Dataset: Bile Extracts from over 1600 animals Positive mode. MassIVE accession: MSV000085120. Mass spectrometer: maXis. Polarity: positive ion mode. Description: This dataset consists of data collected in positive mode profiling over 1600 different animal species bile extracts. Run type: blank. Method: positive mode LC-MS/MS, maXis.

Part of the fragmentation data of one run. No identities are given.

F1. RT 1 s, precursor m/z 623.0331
125.9911 5
269.9376 6
287.9432 4
289.9444 7
290.9286 4
291.9377 5
309.9500 4
329.9554 4
331.9536 14
333.9431 5
351.9610 11
352.9456 4
373.9652 5
393.9701 25
395.9643 4
413.9750 15
415.9755 14
455.9875 22
457.9850 6
475.9944 26
477.9893 39
478.9833 5
494.0009 4
540.0051 100
541.0120 13
558.0189 34
559.0229 4
623.0308 84

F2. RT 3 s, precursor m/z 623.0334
125.9905 4
269.9335 4
274.9332 3
287.9445 4
289.9427 7
291.9393 6
329.9541 3
331.9502 13
333.9493 4
349.9631 4
351.9604 9
353.9539 4
373.9603 3
393.9699 24
395.9669 4
413.9753 15
415.9686 14
455.9852 16
457.9825 6
475.9945 23
477.9883 38
478.9811 5
496.0007 3
540.0065 100
541.0112 12
558.0151 32
559.0274 5
623.0325 95

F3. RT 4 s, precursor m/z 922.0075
301.1409 15
302.1409 7
677.9526 2
678.9268 2
789.9758 4
791.0005 3
922.0158 100

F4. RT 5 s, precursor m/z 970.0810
348.9440 7
349.0043 8
349.0550 100
350.0602 14
351.0513 5
367.0288 5
622.0259 11
643.9680 12
644.0176 24
645.0257 7

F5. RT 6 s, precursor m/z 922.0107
181.0944 2
301.1361 18
302.1447 6
695.9598 2
712.0726 2
789.9390 2
789.9946 4
922.0138 100

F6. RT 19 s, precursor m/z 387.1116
152.0569 5
153.0716 5
154.0659 3
215.0232 6
229.0890 5
233.0375 20
251.0453 12
327.0078 5
327.0734 100
328.0564 6
328.0865 15
329.0872 5
331.2090 4
349.0572 5

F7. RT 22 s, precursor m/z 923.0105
301.1410 87
302.1432 9
598.0933 8
644.0059 12
789.9573 11
808.0073 8
923.0095 100

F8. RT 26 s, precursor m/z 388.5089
149.0245 5
152.0598 8
153.0701 13
171.0907 4
215.0257 5
228.0753 9
230.9765 5
231.0925 5
233.0358 26
251.0548 19
280.9019 4
309.0703 6
326.9906 6
327.0781 100
328.0812 27
329.0703 6
330.1089 4
332.2067 6

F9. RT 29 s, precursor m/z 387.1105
152.0621 4
153.0612 4
215.0290 3
233.0002 4
233.0408 13
251.0390 15
293.1371 3
309.0684 5
327.0764 100
328.0772 12

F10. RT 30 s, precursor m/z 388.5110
96.0558 4
123.0230 4
152.0604 6
153.0317 5
153.0681 19
228.0886 10
229.1025 11
232.9941 5
233.0380 28
234.0510 6
248.1487 4
251.0436 22
252.0557 8
269.0335 4
270.9927 4
326.8950 4
327.0332 21
327.0746 100
327.9953 4
328.0797 19

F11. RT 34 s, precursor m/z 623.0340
269.9281 3
287.9469 4
289.9407 6
291.9367 3
331.9510 12
333.9483 4
351.9563 7
353.9539 5
373.9620 4
391.9718 3
393.9692 22
395.9688 5
413.9768 13
415.9709 14
455.9879 18
457.9787 5
475.9922 22
477.9903 40
478.9861 5
540.0057 100
541.0070 13
558.0177 35
559.0163 4
623.0324 91

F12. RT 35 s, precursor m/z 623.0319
125.9920 5
269.9381 5
287.9490 5
289.9431 7
290.9293 5
291.9402 5
311.9481 4
329.9608 4
331.9517 11
333.9478 4
349.9636 4
351.9590 10
353.9538 6
391.9724 5
393.9709 25
395.9691 4
411.9803 4
413.9746 15
415.9715 16
455.9897 21
457.9877 7
475.9936 25
477.9891 43
478.9839 4
540.0077 100
541.0087 12
558.0184 38
623.0329 91

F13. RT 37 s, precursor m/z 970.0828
291.9273 6
348.9294 6
349.0559 100
349.9999 6
350.0608 17
350.9432 5
644.0104 37
814.4283 6

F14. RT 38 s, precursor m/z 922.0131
301.1454 26
302.1141 3
302.1500 2
644.0098 3
922.0186 100

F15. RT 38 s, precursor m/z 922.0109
297.2647 2
301.1414 17
302.1384 3
416.6782 2
644.0076 3
789.9999 5
922.0156 100

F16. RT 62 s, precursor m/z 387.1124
131.0004 3
152.0578 8
153.0761 9
155.0819 3
229.0916 3
233.0317 13
251.0455 10
303.1766 3
305.1826 4
307.9914 3
313.1961 5
326.8722 4
327.0786 100
328.0895 20
331.1856 4

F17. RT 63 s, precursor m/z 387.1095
98.9759 4
152.0678 7
152.9747 4
153.0690 13
162.9951 4
169.0602 5
179.0651 4
215.0026 4
215.0299 7
228.0996 7
229.0884 6
233.0361 23
241.1096 4
247.0884 5
250.9695 4
251.0111 5
251.0433 7
262.9426 4
313.2023 5
327.0751 100
328.0801 30
329.0450 6
329.0803 6

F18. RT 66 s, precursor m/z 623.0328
125.9918 4
204.9745 4
269.9344 4
287.9472 4
289.9424 9
290.9291 4
291.9391 6
329.9602 5
331.9524 15
333.9491 5
351.9585 11
352.9419 4
353.9553 5
373.9579 5
391.9756 4
393.9699 24
395.9696 5
413.9715 15
415.9713 16
455.9880 19
457.9795 6
475.9937 25
477.9885 40
478.9906 7
540.0056 100
541.0092 13
558.0179 33
623.0315 88

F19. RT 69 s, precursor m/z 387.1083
140.0740 3
152.0524 4
153.0712 7
159.1148 3
215.0378 4
228.0948 4
229.0964 9
233.0353 17
234.0412 3
251.0468 14
327.0771 100
328.0761 14
343.0112 3

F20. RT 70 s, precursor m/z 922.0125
249.9825 2
301.0970 4
301.1399 29
302.1455 5
456.7989 2
644.0064 2
677.9745 2
789.9457 2
789.9986 5
922.0187 100

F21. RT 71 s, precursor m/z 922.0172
301.1402 32
302.0227 3
302.1425 5
349.0645 2
545.4595 3
790.0044 4
922.0170 100

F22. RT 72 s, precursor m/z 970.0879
348.9730 9
349.0583 100
350.0595 20
351.0612 6
367.0790 6
390.1268 5
643.9060 5
644.0067 37
645.0134 5

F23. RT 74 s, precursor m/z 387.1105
152.0638 8
153.0654 10
175.9982 3
195.8858 3
199.1440 4
227.0904 3
228.0947 9
229.1108 3
233.0378 22
234.0457 7
251.0411 11
309.0617 3
326.9661 5
326.9950 8
327.0771 100
328.0801 20
329.0950 4

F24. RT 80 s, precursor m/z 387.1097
135.1100 5
152.0598 16
153.0683 9
228.0762 4
233.0326 19
251.0477 15
252.0484 6
267.8707 4
325.0167 4
327.0771 100
328.0761 23
329.0790 6
361.1915 6

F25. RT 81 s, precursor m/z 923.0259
107.9661 11
245.0600 9
247.9229 10
301.0854 17
301.1385 90
302.1233 20
302.1500 31
349.0423 17
505.9100 10
545.9895 9
574.9561 9
622.0168 10
644.0092 13
677.9456 15
677.9888 22
790.0118 28
921.2773 9
923.0185 100

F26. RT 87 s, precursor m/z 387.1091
150.0275 4
153.0699 15
171.0790 7
211.9713 5
229.0724 11
232.9976 4
233.0394 24
251.0452 10
295.1758 4
326.9895 4
327.0105 5
327.0760 100
328.0799 17
331.1540 5
331.2266 6
359.2294 4

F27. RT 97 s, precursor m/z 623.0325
125.9924 6
269.9359 5
287.9495 6
289.9407 7
290.9241 4
291.9370 5
309.9518 4
311.9480 5
329.9560 4
331.9522 12
333.9500 6
351.9567 11
352.9455 5
353.9583 5
373.9662 5
393.9700 24
395.9689 5
413.9762 15
415.9694 13
455.9887 18
457.9799 7
475.9917 26
477.9888 44
540.0058 100
541.0079 11
558.0175 39
559.0234 5
623.0325 89

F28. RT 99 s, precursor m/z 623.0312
204.9749 5
274.9348 3
287.9479 6
289.9412 5
290.9291 5
291.9387 5
329.9568 4
331.9494 13
333.9489 4
351.9616 8
353.9544 5
373.9642 5
393.9704 19
395.9627 5
413.9736 14
415.9698 14
455.9901 23
457.9817 8
475.9950 21
477.9894 40
478.9815 6
495.9943 3
540.0035 100
541.0125 12
558.0159 36
623.0306 96

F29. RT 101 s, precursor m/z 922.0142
177.0148 2
290.9405 2
301.0941 5
301.1372 19
302.1380 7
412.9582 2
622.0546 2
677.9764 3
789.9931 5
922.0154 100

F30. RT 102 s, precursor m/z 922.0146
301.1417 19
302.1450 3
321.1542 2
518.9426 2
563.0109 2
643.9980 2
677.9683 4
790.0430 2
922.0165 100

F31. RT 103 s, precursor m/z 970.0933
288.9663 6
348.9999 9
349.0603 100
350.0595 16
351.0639 7
539.9786 5
643.9031 6
644.0101 38

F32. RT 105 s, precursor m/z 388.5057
149.0149 5
152.0616 8
153.0735 15
233.0317 17
251.0495 17
252.0298 5
327.0046 5
327.0779 100
328.0403 4
328.0774 20

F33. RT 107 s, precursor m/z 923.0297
141.1021 14
177.0565 13
229.0671 14
301.1461 81
302.1463 41
342.1636 15
483.4631 13
622.0399 24
668.1572 13
790.9844 19
923.0287 100

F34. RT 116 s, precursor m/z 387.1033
120.9861 3
122.0546 3
153.0738 12
154.0714 3
172.0813 5
173.1282 4
199.8267 3
215.0386 5
227.0305 4
229.0984 5
232.9910 7
233.0296 18
251.0443 10
309.0730 4
326.9621 4
327.0051 5
327.0742 100
328.0796 25
329.0771 4
331.2183 6
335.2250 4
349.0381 3

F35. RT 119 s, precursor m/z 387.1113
95.0526 3
153.0461 3
153.0720 11
194.9419 4
215.0258 4
233.0390 18
251.0520 7
316.1949 3
327.0768 100
328.0865 10
329.0852 6
329.1311 3

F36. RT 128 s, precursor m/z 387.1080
153.0427 5
153.0681 15
169.0578 4
215.9697 3
228.0908 3
229.1099 6
232.9701 3
233.0376 21
251.0208 9
251.0517 13
308.2373 3
327.0018 5
327.0729 100
328.0753 13
329.0746 4
331.2193 3

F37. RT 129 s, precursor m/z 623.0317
125.9907 4
204.9734 4
247.9344 5
269.9331 5
289.9411 5
290.9295 5
291.9368 4
311.9504 4
329.9574 6
331.9512 13
333.9525 5
351.9611 9
353.9527 5
371.9737 4
373.9635 5
393.9668 20
413.9763 17
415.9705 14
455.9886 19
457.9867 6
475.9953 23
477.9884 39
478.9859 6
539.8855 4
540.0058 100
541.0089 13
558.0164 31
623.0330 86

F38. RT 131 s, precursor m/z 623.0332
245.9366 3
269.9366 5
287.9472 5
289.9413 5
290.9219 4
291.9366 4
331.9553 12
333.9494 5
351.9583 9
353.9523 4
373.9643 3
393.9692 19
395.9665 5
413.9743 15
415.9704 12
416.9572 3
455.9894 20
457.9856 8
475.9941 22
477.9879 35
478.9903 4
540.0061 100
541.0013 7
558.0162 33
559.0241 4
623.0308 88

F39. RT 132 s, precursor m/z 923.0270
301.1372 97
302.1399 14
622.0497 12
644.0239 10
657.9502 8
677.9059 8
677.9860 9
789.9791 19
923.0139 100

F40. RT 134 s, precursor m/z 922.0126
135.0057 2
301.1393 18
302.1300 3
353.9758 2
498.8711 2
644.0046 2
677.9520 2
789.9895 4
922.0203 100

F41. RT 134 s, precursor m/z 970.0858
305.0878 5
305.7657 5
349.0596 100
350.0645 30
367.0638 11
390.0930 6
643.8737 5
644.0062 36
715.9163 4

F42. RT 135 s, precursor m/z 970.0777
339.0008 4
348.9822 9
349.0584 100
350.0539 14
407.2121 4
450.4117 5
643.7869 5
643.8978 5
643.9805 17
644.0123 21

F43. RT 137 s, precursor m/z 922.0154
300.9712 2
301.1370 17
302.1422 4
349.0673 2
411.9479 2
519.3428 3
643.9738 2
789.9877 4
922.0114 100

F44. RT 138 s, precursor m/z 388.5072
95.0510 5
133.9658 5
149.0233 6
152.0488 5
152.0667 6
153.0481 5
153.0681 15
229.1056 12
230.0971 5
233.0394 44
251.0430 8
305.0416 5
327.0774 100
328.0818 34

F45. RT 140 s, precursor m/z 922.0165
301.1401 25
302.1449 7
319.2260 2
349.0583 5
622.0249 5
790.0014 5
905.9146 2
922.0163 100

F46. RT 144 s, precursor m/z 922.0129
301.1355 23
302.1207 4
303.1094 2
789.9781 3
922.0145 100

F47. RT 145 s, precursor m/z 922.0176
301.0741 2
301.0996 4
301.1391 13
349.0580 2
448.8663 2
581.1699 2
677.9934 3
734.0484 2
748.9487 2
789.9883 4
922.0186 100

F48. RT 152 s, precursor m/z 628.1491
146.0686 9
301.0759 100
301.1378 25
302.0706 14
302.1214 5
303.0682 9
327.0707 5
339.2257 5
349.0245 7
349.0631 10
350.2298 5
625.0250 8

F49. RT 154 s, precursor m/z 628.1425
204.0482 4
214.0266 4
226.0123 5
269.0720 5
301.0735 100
301.1394 16
302.0740 12
302.1400 6
303.0510 4
349.0139 4
371.0643 4
530.1329 5
625.0593 5

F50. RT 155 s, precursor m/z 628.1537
226.0216 5
227.0202 4
301.0717 100
301.1385 26
302.0825 16
303.0732 7
349.0535 11
602.0103 4
625.0497 6
626.0202 8

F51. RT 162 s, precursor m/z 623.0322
125.9922 4
269.9419 3
287.9429 4
289.9429 7
290.9269 6
291.9433 3
329.9569 4
331.9516 9
349.9647 3
351.9600 11
352.9464 4
353.9572 4
373.9580 5
393.9703 21
413.9764 16
415.9714 17
455.9866 17
457.9803 8
475.9935 25
477.9884 38
478.9776 4
540.0080 97
541.0070 11
558.0200 34
559.0181 4
623.0315 100
